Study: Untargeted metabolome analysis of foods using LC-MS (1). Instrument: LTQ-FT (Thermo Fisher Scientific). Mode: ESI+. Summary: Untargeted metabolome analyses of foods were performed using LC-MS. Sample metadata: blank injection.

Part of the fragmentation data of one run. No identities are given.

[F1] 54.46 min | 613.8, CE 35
596.8[100], 572.9[66], 613.9[19], 493.6[10], 570.7[10]

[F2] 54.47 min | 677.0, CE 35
615.6[100], 659.4[51], 296.2[39], 357.1[33]

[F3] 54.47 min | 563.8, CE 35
255.0[100], 479.3[87], 213.2[75], 399.3[55], 497.6[34], 543.1[26], 164.1[25], 546.6[25], 418.1[25], 522.2[14], 529.2[12]

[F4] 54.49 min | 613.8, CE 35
537.4[100], 596.7[36], 595.3[34], 568.7[26], 595.9[24], 307.7[16], 448.3[14], 392.9[12], 586.7[12], 572.3[11], 228.3[8]

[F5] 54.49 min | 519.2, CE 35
511.0[100], 363.9[86], 457.3[35], 245.5[26]

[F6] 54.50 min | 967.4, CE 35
938.8[100], 967.5[98], 725.7[64]

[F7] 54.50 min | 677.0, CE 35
640.4[100], 551.6[86], 228.1[82]

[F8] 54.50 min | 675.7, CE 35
659.5[100], 437.7[37], 657.3[33], 445.0[30], 427.0[25], 658.6[25], 416.3[20], 459.4[19], 647.8[16], 294.2[14], 555.7[9]

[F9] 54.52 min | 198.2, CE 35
83.0[100], 180.2[80], 81.0[65], 93.0[60], 71.8[45], 110.1[42], 125.0[34], 99.8[32], 111.0[30], 96.8[30], 135.0[30], 91.1[28], 139.1[27], 105.2[21], 120.9[9], 69.1[9]

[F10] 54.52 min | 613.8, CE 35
560.3[100], 587.2[77], 595.3[71], 491.1[53], 606.1[36], 223.2[28], 352.4[27]

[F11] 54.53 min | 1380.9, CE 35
1381.1[100]

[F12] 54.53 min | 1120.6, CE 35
989.9[100], 443.0[71]
